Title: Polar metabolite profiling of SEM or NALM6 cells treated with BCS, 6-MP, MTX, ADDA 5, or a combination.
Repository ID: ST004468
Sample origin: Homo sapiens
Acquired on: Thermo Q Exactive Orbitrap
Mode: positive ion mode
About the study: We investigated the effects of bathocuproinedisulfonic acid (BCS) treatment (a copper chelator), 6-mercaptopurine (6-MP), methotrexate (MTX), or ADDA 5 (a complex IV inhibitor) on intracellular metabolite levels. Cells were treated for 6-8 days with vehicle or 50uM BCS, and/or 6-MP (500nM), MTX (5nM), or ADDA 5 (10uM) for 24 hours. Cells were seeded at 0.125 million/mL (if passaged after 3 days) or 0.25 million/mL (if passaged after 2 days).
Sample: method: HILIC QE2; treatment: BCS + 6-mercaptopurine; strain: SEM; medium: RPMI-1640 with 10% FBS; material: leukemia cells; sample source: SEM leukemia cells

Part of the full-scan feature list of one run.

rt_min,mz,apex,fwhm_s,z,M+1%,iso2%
3.34,443.092,1.3e5,16,-,-,-
3.37,185.083,3.2e5,10,-,-,-
3.37,154.990,2.2e5,45,-,-,-
3.39,289.091,7.8e5,18,-,-,-
3.39,329.097,4.8e5,21,-,-,-
3.39,297.108,2.6e5,48,-,-,-
3.39,187.071,1.9e5,15,-,-,-
3.39,72.044,1.8e5,55,-,-,-
3.39,89.060,1.5e5,10,-,-,-
3.39,663.454,1.4e5,9,-,-,-
3.39,200.184,1.3e5,12,-,-,-
3.42,810.600,1.1e6,31,-,-,-
3.42,121.076,8.7e5,28,-,-,-
3.42,758.568,5.8e5,29,-,-,-
3.42,207.074,5.1e5,19,-,-,-
3.42,142.050,4.2e5,26,-,-,-
3.42,186.089,3.9e5,22,-,-,-
3.42,119.060,3.0e5,22,-,-,-
3.42,327.118,2.9e5,44,-,-,-
3.42,311.073,2.7e5,18,-,-,-
3.42,797.623,2.5e5,23,-,-,-
3.42,311.087,2.3e5,26,-,-,-
3.42,135.080,2.2e5,58,-,-,-
3.42,316.066,1.8e5,31,-,-,-
3.42,769.591,1.7e5,22,-,-,-
3.42,239.149,1.6e5,36,-,-,-
3.42,244.081,1.6e5,25,-,-,-
3.44,139.087,1.1e6,19,-,-,-
3.44,120.068,5.8e5,19,-,-,-
3.44,446.112,1.6e5,12,-,-,-
3.44,371.108,1.3e5,16,-,-,-
3.47,343.130,2.3e5,10,-,-,-
3.47,109.063,1.6e5,19,-,-,-
3.49,86.084,9.1e5,15,-,-,-
3.49,99.068,6.2e5,16,-,-,-
3.49,172.072,4.6e5,40,-,-,-
3.49,72.068,4.4e5,20,-,-,-
3.49,474.009,3.7e5,28,-,-,-
3.49,111.079,3.6e5,43,-,-,-
3.49,133.080,2.3e5,170,-,-,-
3.49,105.045,2.0e5,16,-,-,-
3.49,442.912,1.6e5,23,-,-,-
3.52,101.035,1.6e6,16,-,-,-
3.52,139.074,1.5e6,19,-,-,-
3.52,115.050,1.4e6,18,-,-,-
3.52,82.053,1.3e6,16,-,-,-
3.52,107.060,1.2e6,19,-,-,-
3.52,97.063,6.5e5,28,-,-,-
3.52,203.104,1.7e5,23,-,-,-
3.54,288.071,1.2e6,18,-,-,-
3.54,306.082,1.1e6,18,-,-,-
3.54,185.089,7.7e5,19,-,-,-
3.54,152.071,7.1e5,15,-,-,-
3.54,185.084,4.0e5,15,-,-,-
3.54,193.078,3.9e5,16,-,-,-
3.54,276.195,3.7e5,84,-,-,-
3.54,134.060,2.4e5,16,-,-,-
3.54,315.118,1.7e5,23,-,-,-
3.56,301.102,1.1e6,23,1,17,-
3.56,232.154,8.9e5,22,-,-,-
3.56,373.124,6.6e5,29,-,-,-
3.56,121.040,3.7e5,13,-,-,-
3.56,733.556,3.6e5,29,-,-,-
3.56,185.103,3.5e5,33,-,-,-
3.56,355.113,2.7e5,25,-,-,-
3.56,910.849,2.7e5,10,-,-,-
3.56,206.066,2.6e5,17,-,-,-
3.56,460.203,2.5e5,22,-,-,-
3.56,269.113,2.3e5,36,-,-,-
3.56,747.571,2.1e5,48,-,-,-
3.56,184.061,2.0e5,33,-,-,-
3.56,169.061,1.9e5,34,-,-,-
3.56,814.630,1.7e5,23,-,-,-
3.56,223.119,1.6e5,26,-,-,-
3.56,774.634,1.6e5,15,-,-,-
3.59,811.603,5.3e5,32,-,-,-
3.59,768.551,4.9e5,26,1,55,25
3.59,239.175,4.6e5,18,-,-,-
3.59,296.131,4.5e5,45,-,-,-
3.59,147.092,2.3e5,17,-,-,-
3.59,744.553,1.8e5,20,-,-,-
3.59,180.077,1.7e5,13,-,-,-
3.61,873.921,1.1e6,19,1,38,35
3.61,878.877,8.9e5,10,1,38,43
3.61,466.907,8.5e5,19,-,-,-
3.61,279.058,7.5e5,17,-,-,-
3.61,445.109,6.8e5,41,-,-,-
3.61,482.905,5.4e5,32,-,-,-
3.61,214.071,5.4e5,55,-,-,-
3.61,420.332,5.1e5,122,-,-,-
3.61,165.066,5.0e5,35,-,-,-
3.61,796.619,4.5e5,13,-,-,-
3.61,746.605,4.4e5,25,1,47,-
3.61,269.046,4.4e5,13,-,-,-
3.61,114.068,3.8e5,15,-,-,-
3.61,905.893,3.1e5,19,-,-,-
3.61,144.066,2.8e5,35,-,-,-
3.61,323.104,2.6e5,12,-,-,-
3.61,382.070,2.2e5,28,-,-,-
3.61,270.097,2.1e5,16,-,-,-
3.61,253.082,1.6e5,36,-,-,-
3.64,195.077,1.4e6,57,1,9,-
3.64,359.108,1.0e6,20,-,-,-
3.64,113.075,3.1e5,15,-,-,-
3.64,377.166,2.3e5,39,-,-,-
3.64,285.094,2.3e5,61,-,-,-
3.64,270.315,1.7e5,43,-,-,-
3.64,459.993,1.6e5,17,-,-,-
3.64,164.144,1.4e5,10,-,-,-
3.64,307.085,1.3e5,12,-,-,-
3.66,177.066,4.8e5,33,-,-,-
3.66,190.050,2.0e5,220,-,-,-
3.66,150.128,2.0e5,71,-,-,-
3.66,124.102,1.7e5,15,-,-,-
3.66,235.007,1.7e5,15,-,-,-
3.69,316.042,1.6e6,38,1,13,-
3.69,138.066,1.4e6,45,-,-,-
3.69,127.087,1.3e6,23,-,-,-
3.69,260.113,4.7e5,22,-,-,-
3.69,209.103,4.4e5,20,-,-,-
3.69,127.050,3.9e5,49,-,-,-
3.69,145.097,3.9e5,12,-,-,-
3.69,153.066,3.8e5,55,-,-,-
3.69,181.072,3.6e5,15,-,-,-
3.69,222.098,3.3e5,29,-,-,-
3.69,154.061,2.6e5,28,-,-,-
3.69,146.092,2.6e5,16,-,-,-
3.69,198.088,2.5e5,29,-,-,-
3.69,205.108,2.4e5,20,-,-,-
3.69,211.071,2.4e5,45,-,-,-
3.69,200.103,2.4e5,15,-,-,-
3.69,211.083,2.4e5,31,-,-,-
3.69,240.098,2.3e5,13,-,-,-
3.69,174.089,1.9e5,38,-,-,-
3.69,151.062,1.9e5,52,-,-,-
3.69,227.114,1.8e5,10,-,-,-
3.69,259.130,1.7e5,12,-,-,-
3.69,113.107,1.7e5,20,-,-,-
3.69,187.071,1.5e5,15,-,-,-
3.69,232.119,1.5e5,29,-,-,-
3.71,234.098,2.6e5,38,-,-,-
3.71,231.135,2.1e5,30,-,-,-
3.71,360.112,1.9e5,20,-,-,-
3.71,97.040,1.3e5,13,-,-,-
3.73,131.034,6.7e5,16,-,-,-
3.76,115.039,2.1e5,20,-,-,-
3.76,421.335,1.5e5,9,-,-,-
3.78,171.076,1.1e6,36,-,-,-
3.78,168.066,1.1e6,22,-,-,-
3.78,243.097,9.3e5,38,-,-,-
3.78,174.076,7.5e5,46,-,-,-
3.78,186.076,6.3e5,23,-,-,-
3.78,202.071,3.3e5,29,-,-,-
3.78,173.092,1.3e5,7,-,-,-
3.81,846.903,3.1e5,33,-,-,-
3.81,262.092,2.2e5,54,-,-,-
3.81,480.949,2.1e5,32,-,-,-
3.81,428.951,2.1e5,61,-,-,-
3.81,663.453,1.8e5,48,-,-,-
3.81,470.032,1.5e5,9,-,-,-
3.81,270.103,1.3e5,9,-,-,-
3.83,513.020,3.9e5,35,-,-,-
3.83,112.095,1.8e5,12,-,-,-
3.83,124.072,1.8e5,69,-,-,-
3.85,255.098,2.7e5,41,-,-,-
3.88,324.017,5.5e5,19,-,-,-
3.88,162.076,5.2e5,41,-,-,-
3.88,342.027,5.2e5,14,-,-,-
3.88,446.010,4.7e5,61,-,-,-
3.88,271.092,4.6e5,26,-,-,-
3.88,196.061,4.0e5,35,-,-,-
3.88,449.969,3.4e5,39,-,-,-
3.88,234.134,2.7e5,60,-,-,-
3.88,446.019,2.1e5,26,-,-,-
3.88,735.571,1.6e5,17,-,-,-
3.88,179.082,1.6e5,23,-,-,-
3.88,257.089,1.5e5,20,-,-,-
3.90,154.050,4.5e5,30,-,-,-
3.90,411.944,3.4e5,46,-,-,-
3.90,133.076,3.3e5,49,-,-,-
3.90,446.003,3.1e5,55,-,-,-
3.90,257.090,2.7e5,29,-,-,-
3.93,272.999,3.0e5,45,-,-,-
3.93,126.087,1.4e5,12,-,-,-
3.93,172.141,1.4e5,42,-,-,-
3.93,433.331,1.3e5,68,-,-,-
3.95,124.083,1.6e6,13,-,-,-
3.95,124.082,1.5e6,26,-,-,-
3.95,101.035,1.3e6,7,-,-,-
3.95,76.039,1.3e6,7,-,-,-
3.95,115.050,1.2e6,7,-,-,-
3.95,98.048,6.6e5,9,-,-,-
3.95,99.068,4.5e5,7,-,-,-
3.95,72.068,3.7e5,10,-,-,-
3.95,98.068,2.7e5,9,-,-,-
3.95,359.054,2.0e5,17,-,-,-
3.95,306.006,2.0e5,22,-,-,-
3.95,135.080,1.9e5,10,-,-,-
3.95,80.049,1.7e5,19,-,-,-
3.97,111.067,1.5e6,7,-,-,-
3.97,98.068,2.9e5,16,-,-,-
3.97,224.114,2.1e5,12,-,-,-
3.97,143.101,2.0e5,16,-,-,-
3.97,152.092,1.4e5,13,-,-,-
3.97,140.034,1.4e5,33,-,-,-
3.97,159.067,1.3e5,13,-,-,-
4.02,230.066,6.4e5,20,-,-,-
4.02,341.037,3.4e5,30,-,-,-
4.02,252.108,2.7e5,25,-,-,-
4.02,270.090,2.5e5,39,-,-,-
4.02,167.154,2.5e5,10,-,-,-
4.02,170.096,2.2e5,152,-,-,-
4.02,187.071,2.1e5,40,-,-,-
4.02,270.097,1.9e5,16,-,-,-
4.02,139.123,1.8e5,78,-,-,-
4.02,257.058,1.6e5,39,-,-,-
4.05,345.118,1.8e5,30,-,-,-
4.05,200.184,1.8e5,74,-,-,-
4.05,100.076,1.3e5,17,-,-,-
4.07,104.071,1.2e6,17,-,-,-
4.07,184.072,4.1e5,20,-,-,-
4.07,155.045,2.4e5,49,-,-,-
4.07,315.118,1.7e5,23,-,-,-
4.07,248.076,1.3e5,19,-,-,-
4.07,166.050,1.3e5,26,-,-,-
4.09,258.074,4.6e5,36,-,-,-
4.09,246.061,2.9e5,26,-,-,-
4.09,412.936,2.7e5,59,-,-,-
4.09,244.081,1.5e5,13,-,-,-
4.09,747.608,1.5e5,20,-,-,-
4.09,130.159,1.4e5,12,-,-,-
4.09,790.621,1.3e5,12,-,-,-
4.12,99.068,3.2e5,22,-,-,-
4.17,215.066,4.5e5,35,-,-,-
4.17,353.116,2.2e5,20,-,-,-
4.17,179.027,1.7e5,25,-,-,-
4.17,470.032,1.5e5,17,-,-,-
4.19,139.050,6.1e5,38,-,-,-
4.19,341.098,4.3e5,56,-,-,-
4.19,124.064,2.0e5,51,-,-,-
4.22,814.933,1.4e6,46,-,-,-
4.22,130.050,8.9e5,16,-,-,-
4.22,157.097,6.8e5,29,-,-,-
4.22,842.950,3.2e5,12,-,-,-
4.22,112.039,3.1e5,39,-,-,-
4.22,303.071,2.8e5,14,-,-,-
4.22,419.964,2.5e5,43,-,-,-
4.22,128.071,2.0e5,68,-,-,-
4.22,268.093,1.7e5,48,-,-,-
4.22,257.095,1.6e5,12,-,-,-
4.22,338.341,1.3e5,23,-,-,-
4.24,135.080,2.2e5,9,-,-,-
4.24,260.076,2.1e5,70,-,-,-
4.24,434.935,1.9e5,16,-,-,-
4.24,163.133,1.6e5,147,-,-,-
4.24,191.164,1.6e5,114,-,-,-
4.26,72.044,1.5e5,62,-,-,-
4.29,257.066,3.7e5,55,-,-,-
4.29,257.091,2.9e5,16,-,-,-
4.29,285.054,2.3e5,19,-,-,-
4.29,137.059,1.7e5,14,-,-,-
4.29,126.074,1.3e5,13,-,-,-
4.31,151.087,6.9e5,49,-,-,-
4.34,377.166,1.8e5,40,-,-,-
4.34,172.141,1.6e5,23,-,-,-
4.36,124.082,1.7e6,12,-,-,-
4.36,199.072,2.3e5,20,-,-,-
4.36,135.080,2.2e5,10,-,-,-
4.36,82.048,2.1e5,61,-,-,-
4.36,85.073,1.9e5,26,-,-,-
4.36,111.075,1.8e5,75,-,-,-
4.36,80.049,1.6e5,30,-,-,-
4.36,126.087,1.4e5,20,-,-,-
4.38,217.082,2.7e5,22,-,-,-
4.41,179.064,2.4e5,203,-,-,-
4.41,135.080,1.8e5,23,-,-,-
4.41,380.984,1.3e5,14,-,-,-
4.43,257.090,2.3e5,12,-,-,-
4.43,127.039,1.7e5,40,-,-,-
4.46,73.076,1.1e6,6,-,-,-
4.46,195.088,4.1e5,6,-,-,-
4.46,101.107,3.6e5,19,-,-,-
4.46,186.087,2.0e5,17,-,-,-
4.46,211.119,1.7e5,10,-,-,-
4.46,222.098,1.6e5,20,-,-,-
4.46,179.112,1.4e5,33,-,-,-
4.46,207.124,1.4e5,13,-,-,-
4.48,204.087,8.0e5,32,-,-,-
4.48,841.948,6.3e5,10,-,-,-
4.48,156.066,6.2e5,33,-,-,-
4.48,259.092,5.9e5,23,-,-,-
4.48,327.118,2.7e5,35,-,-,-
4.48,244.081,2.0e5,55,-,-,-
4.50,241.082,3.8e5,22,-,-,-
4.50,241.155,2.6e5,16,-,-,-
4.50,286.092,2.4e5,23,-,-,-
4.50,420.956,1.6e5,69,-,-,-
4.50,128.034,1.5e5,33,-,-,-
4.53,124.083,1.4e6,22,-,-,-
4.53,125.093,3.7e5,6,-,-,-
4.53,124.097,2.0e5,6,-,-,-
4.55,101.035,1.3e6,6,-,-,-
4.55,72.068,4.4e5,9,-,-,-
4.55,82.065,1.5e5,12,-,-,-
4.55,420.318,1.4e5,80,-,-,-
4.63,124.103,2.8e5,9,-,-,-
4.63,124.076,1.9e5,20,-,-,-
4.63,97.040,1.7e5,49,-,-,-
4.63,135.081,1.5e5,17,-,-,-
4.63,89.060,1.3e5,32,-,-,-
4.63,70.065,1.3e5,19,-,-,-
4.65,192.087,1.1e6,26,-,-,-
4.65,278.087,4.5e5,19,-,-,-
4.65,245.113,3.0e5,35,-,-,-
4.65,362.080,2.3e5,27,-,-,-
4.65,158.190,1.8e5,49,-,-,-
4.67,414.029,2.9e5,33,-,-,-
4.67,239.149,1.7e5,9,-,-,-
4.67,576.004,1.5e5,17,-,-,-
4.70,124.082,1.6e6,32,-,-,-
4.70,97.063,7.4e5,10,-,-,-
4.70,99.068,4.4e5,14,-,-,-
4.70,124.123,3.2e5,22,-,-,-
4.70,98.074,3.1e5,30,-,-,-
4.70,98.068,3.0e5,16,-,-,-
4.70,230.114,2.7e5,20,-,-,-
4.70,150.086,2.3e5,39,-,-,-
4.70,86.073,2.2e5,20,-,-,-
4.70,108.068,1.7e5,14,-,-,-
4.70,179.129,1.3e5,16,-,-,-
4.72,791.966,1.2e6,71,-,-,-
4.72,482.051,7.9e5,17,-,-,-
4.72,454.017,1.6e5,13,-,-,-
4.75,793.964,2.7e5,29,-,-,-
4.75,158.045,2.6e5,20,-,-,-
4.77,180.066,3.6e5,20,-,-,-
4.77,168.096,2.1e5,26,-,-,-
4.79,100.051,3.2e5,19,-,-,-
4.79,163.112,1.3e5,23,-,-,-
4.82,418.961,1.6e6,91,-,-,-
4.82,220.118,1.0e6,75,-,-,-
4.82,815.936,4.4e5,40,-,-,-
4.82,165.066,3.5e5,22,-,-,-
4.82,211.119,1.5e5,25,-,-,-
4.82,734.568,1.4e5,16,-,-,-
4.82,269.113,1.3e5,49,-,-,-
4.84,99.068,1.8e5,9,-,-,-
4.84,173.082,1.5e5,112,-,-,-
4.84,207.124,1.5e5,22,-,-,-
4.84,102.091,1.4e5,75,-,-,-
4.87,111.081,5.4e5,17,-,-,-
4.87,380.168,1.4e5,30,-,-,-
4.87,418.007,1.4e5,13,-,-,-
4.89,73.076,1.2e6,14,-,-,-
4.89,231.097,7.8e5,39,1,12,-
4.89,225.069,4.9e5,25,-,-,-
4.89,158.092,4.4e5,13,-,-,-
4.89,184.061,3.7e5,35,-,-,-
4.89,187.181,2.8e5,16,-,-,-
4.89,205.108,2.8e5,51,-,-,-
4.89,186.087,2.5e5,13,-,-,-
4.89,196.108,2.1e5,49,-,-,-
4.89,146.092,2.0e5,29,-,-,-
4.89,98.060,1.9e5,20,-,-,-
4.89,199.083,1.9e5,9,-,-,-
4.89,198.088,1.8e5,40,-,-,-
4.89,207.088,1.8e5,68,-,-,-
4.89,180.077,1.8e5,26,-,-,-
4.89,225.098,1.8e5,16,-,-,-
4.89,156.113,1.7e5,61,-,-,-
4.89,210.099,1.6e5,19,-,-,-
4.89,103.050,1.6e5,10,-,-,-
4.89,178.098,1.5e5,32,-,-,-
4.89,157.072,1.5e5,7,-,-,-
4.89,234.135,1.4e5,14,-,-,-
4.89,128.071,1.4e5,13,-,-,-
4.89,102.128,1.4e5,9,-,-,-
4.89,146.980,1.4e5,23,-,-,-
4.89,211.083,1.3e5,20,-,-,-
4.89,264.108,1.3e5,9,-,-,-
4.91,241.064,1.5e6,13,1,10,-
4.91,144.077,3.3e5,36,-,-,-
4.91,124.123,1.8e5,16,-,-,-
4.91,212.103,1.7e5,19,-,-,-
4.91,113.107,1.3e5,38,-,-,-
4.94,120.066,1.3e6,23,-,-,-
4.94,175.110,1.1e6,20,-,-,-
4.94,306.264,1.9e5,19,-,-,-
4.94,103.054,1.5e5,13,-,-,-
4.96,128.101,1.2e6,17,-,-,-
4.96,172.106,1.1e6,16,-,-,-
4.96,118.065,3.7e5,23,-,-,-
4.96,152.108,1.7e5,19,-,-,-
4.96,262.092,1.7e5,38,-,-,-
4.96,434.935,1.4e5,33,-,-,-
4.99,152.034,2.0e5,151,-,-,-
4.99,126.087,1.4e5,10,-,-,-
4.99,149.060,1.4e5,19,-,-,-
5.01,99.068,3.1e5,9,-,-,-
5.01,187.071,1.6e5,35,-,-,-
